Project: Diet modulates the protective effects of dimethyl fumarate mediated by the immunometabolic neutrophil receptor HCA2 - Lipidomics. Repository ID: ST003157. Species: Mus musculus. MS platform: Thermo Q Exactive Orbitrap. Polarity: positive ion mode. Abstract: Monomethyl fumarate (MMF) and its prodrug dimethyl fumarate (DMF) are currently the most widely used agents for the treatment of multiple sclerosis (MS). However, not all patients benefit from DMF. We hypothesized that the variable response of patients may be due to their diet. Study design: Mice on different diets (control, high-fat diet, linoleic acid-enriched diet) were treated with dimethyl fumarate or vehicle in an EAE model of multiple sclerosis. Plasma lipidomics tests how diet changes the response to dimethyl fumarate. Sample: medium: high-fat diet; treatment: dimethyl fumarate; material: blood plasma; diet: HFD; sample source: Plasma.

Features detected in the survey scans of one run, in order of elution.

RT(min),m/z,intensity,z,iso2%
16.80,1099.603,2.3e5,1,-
16.80,934.646,2.1e5,-,-
16.85,828.682,4.4e6,1,16
16.85,844.677,2.1e6,1,20
16.85,1041.643,1.9e6,1,19
16.85,1109.631,1.3e6,1,22
16.85,629.547,9.6e5,1,-
16.85,866.659,5.7e5,1,-
16.85,1031.613,4.0e5,1,56
16.85,906.170,3.8e5,-,-
16.85,935.649,2.4e5,-,-
16.87,998.756,1.4e6,1,-
16.87,1058.631,3.8e5,-,-
16.87,1126.622,2.8e5,1,-
16.87,1191.635,2.5e5,1,-
16.87,1020.737,2.2e5,1,-
16.87,1259.622,2.0e5,1,-
16.92,1649.372,2.5e6,1,59
16.92,917.719,2.4e6,1,-
16.92,937.744,2.6e5,1,-
16.92,954.787,2.3e5,1,-
16.95,794.687,9.6e6,1,15
16.95,812.698,8.0e6,1,-
16.95,632.634,4.3e6,1,-
16.95,786.638,9.8e5,-,-
16.95,614.623,6.7e5,-,-
16.95,902.664,6.5e5,-,-
16.95,1647.371,5.6e5,-,-
16.95,808.620,2.8e5,1,-
16.95,1038.642,2.7e5,-,-
16.95,1026.783,2.5e5,1,-
16.95,645.620,1.9e5,-,-
17.00,891.704,3.6e5,1,-
17.00,865.688,2.0e5,-,-
17.03,670.611,2.7e6,1,-
17.03,920.312,2.1e6,1,77
17.03,672.627,1.6e6,1,10
17.03,630.619,1.2e6,1,-
17.03,650.645,1.1e6,1,12
17.03,916.676,5.4e5,1,-
17.03,648.630,5.3e5,1,-
17.03,950.759,2.5e5,1,-
17.05,894.696,4.8e6,1,22
17.05,984.666,2.1e5,1,-
17.09,807.575,3.6e5,-,-
17.09,756.556,3.1e5,1,-
17.09,599.504,2.1e5,1,-
17.11,1000.776,1.3e6,1,25
17.11,765.602,8.1e5,1,16
17.11,760.647,6.1e5,1,16
17.11,974.760,2.2e5,1,-
17.11,1022.758,2.1e5,1,-
17.20,646.612,2.5e6,1,-
17.20,624.630,1.6e6,1,9
17.20,606.620,4.2e5,1,-
17.20,1055.301,3.4e5,1,65
17.20,1054.300,3.1e5,-,-
17.23,684.628,4.4e5,1,12
17.23,644.636,2.1e5,1,-
17.25,915.707,7.0e5,1,-
17.25,701.549,2.5e5,1,-
17.25,910.752,2.5e5,1,-
17.31,870.696,6.0e6,1,16
17.31,769.612,2.0e6,1,16
17.31,747.630,2.0e6,1,16
17.31,892.677,6.3e5,1,-
17.31,785.587,5.4e5,-,-
17.31,477.337,4.4e5,1,-
17.31,485.400,3.6e5,1,-
17.31,819.724,2.7e5,1,-
17.31,960.666,2.4e5,1,18
17.31,764.657,2.2e5,1,-
17.31,792.688,2.1e5,1,-
17.34,976.775,5.4e5,1,22
17.34,733.614,3.9e5,1,15
17.34,986.759,2.7e5,1,-
17.34,751.624,2.7e5,1,-
17.34,773.601,2.3e5,1,-
17.37,690.638,3.6e6,1,11
17.37,668.656,2.9e6,1,11
17.37,650.645,4.2e5,1,19
17.40,618.619,5.8e6,1,11
17.40,636.630,2.8e6,1,10
17.40,1294.234,8.4e5,1,51
17.40,600.608,6.9e5,1,11
17.40,674.585,4.2e5,1,12
17.40,1326.262,3.5e5,1,48
17.40,866.700,2.7e5,-,-
17.40,867.706,2.5e5,1,-
17.43,705.581,2.1e5,1,-
17.43,1012.774,1.9e5,1,-
17.51,829.718,4.8e6,1,15
17.51,917.722,1.3e6,1,-
17.51,912.768,9.8e5,1,-
17.51,851.700,9.4e5,1,-
17.51,786.663,3.8e5,-,-
17.51,832.679,2.1e5,1,-
17.53,791.617,4.3e5,1,18
17.56,848.697,7.5e5,1,16
17.59,774.638,1.9e5,1,-
